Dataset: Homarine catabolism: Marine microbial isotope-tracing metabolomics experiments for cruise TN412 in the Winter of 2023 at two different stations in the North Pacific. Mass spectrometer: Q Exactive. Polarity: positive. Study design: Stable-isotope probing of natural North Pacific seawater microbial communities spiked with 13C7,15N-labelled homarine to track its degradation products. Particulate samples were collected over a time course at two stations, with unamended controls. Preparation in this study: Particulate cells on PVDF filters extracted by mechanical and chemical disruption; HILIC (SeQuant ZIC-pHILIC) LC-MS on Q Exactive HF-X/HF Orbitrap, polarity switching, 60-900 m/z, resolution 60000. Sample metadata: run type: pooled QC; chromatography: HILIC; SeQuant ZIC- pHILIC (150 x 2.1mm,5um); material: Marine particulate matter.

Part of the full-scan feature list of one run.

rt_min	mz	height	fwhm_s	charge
3.35	91.042	3.7e4	23	-
3.35	163.076	3.1e4	21	-
3.35	312.026	2.8e4	7	-
3.38	175.097	2.4e4	17	-
3.39	113.110	2.4e5	157	-
3.39	235.118	1.2e5	20	-
3.39	158.154	4.2e4	13	-
3.39	124.042	2.6e4	5	-
3.41	75.056	1.1e5	57	-
3.41	281.179	4.4e4	20	-
3.41	318.028	3.4e4	55	-
3.41	244.191	2.6e4	15	-
3.42	228.007	4.1e4	137	-
3.42	141.114	3.3e4	37	-
3.42	230.140	3.1e4	28	-
3.42	117.066	2.9e4	24	-
3.44	155.070	4.7e4	17	-
3.44	122.097	3.5e4	10	-
3.44	150.027	3.5e4	19	-
3.44	264.108	2.6e4	11	-
3.46	102.128	3.3e4	15	-
3.46	139.018	2.9e4	17	-
3.46	139.988	2.7e4	10	-
3.47	87.056	5.4e4	16	-
3.47	338.181	2.7e4	15	-
3.49	124.112	3.6e4	27	-
3.49	288.290	3.4e4	19	-
3.49	141.051	2.5e4	9	-
3.50	107.086	2.9e4	18	-
3.50	314.180	2.5e4	9	-
3.52	310.311	2.9e4	8	-
3.53	244.264	3.0e4	9	-
3.55	335.978	3.5e4	33	-
3.55	324.217	2.6e4	11	-
3.55	256.059	2.5e4	19	-
3.56	262.144	2.6e4	8	-
3.56	112.002	2.5e4	8	-
3.58	119.069	1.1e5	267	-
3.58	146.926	2.6e4	9	-
3.58	97.077	2.5e4	15	-
